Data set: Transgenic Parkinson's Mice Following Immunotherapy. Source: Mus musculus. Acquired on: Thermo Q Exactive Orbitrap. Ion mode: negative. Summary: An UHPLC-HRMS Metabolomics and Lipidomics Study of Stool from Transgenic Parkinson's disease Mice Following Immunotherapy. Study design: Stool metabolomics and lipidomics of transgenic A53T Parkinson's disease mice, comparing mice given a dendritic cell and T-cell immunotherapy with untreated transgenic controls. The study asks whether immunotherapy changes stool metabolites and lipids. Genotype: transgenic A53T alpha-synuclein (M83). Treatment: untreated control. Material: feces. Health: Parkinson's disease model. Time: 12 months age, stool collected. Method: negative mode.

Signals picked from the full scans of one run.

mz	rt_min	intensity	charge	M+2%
226.990	1.14	1.7e4	-	-
248.982	1.14	1.6e4	-	-
268.954	1.14	1.3e4	-	-
1089.752	1.15	1.3e4	-	-
803.792	1.15	6.1e4	-	-
701.810	1.15	4.2e4	-	-
796.800	1.16	2.5e4	-	-
351.866	1.16	1.6e4	-	-
645.855	1.17	2.8e4	-	-
633.823	1.17	2.7e4	-	-
248.986	1.17	2.0e4	-	-
248.939	1.17	1.7e4	-	-
232.987	1.17	1.6e4	-	-
248.929	1.17	1.3e4	-	-
351.862	1.17	1.3e4	-	-
703.808	1.18	1.7e4	-	-
356.840	1.18	1.6e4	-	-
625.847	1.20	5.1e4	-	-
734.829	1.20	3.1e4	-	-
248.996	1.20	2.3e4	-	-
548.871	1.20	1.5e4	-	-
248.982	1.20	1.5e4	-	-
819.821	1.20	1.4e4	-	-
330.872	1.20	1.4e4	-	-
686.840	1.20	2.2e4	-	-
964.742	1.20	2.0e4	-	-
374.850	1.20	1.4e4	-	-
1217.705	1.21	1.4e4	-	-
478.887	1.21	1.4e4	-	-
566.838	1.22	2.0e4	-	-
735.799	1.22	1.3e4	-	-
567.832	1.22	3.7e4	-	-
433.332	1.22	1.8e4	-	-
479.339	1.22	1.8e4	-	-
815.798	1.24	4.5e4	-	-
805.790	1.24	2.4e4	-	-
702.813	1.24	1.5e4	-	-
1189.755	1.24	1.3e4	-	-
466.837	1.24	4.5e4	-	-
212.897	1.25	2.1e4	-	-
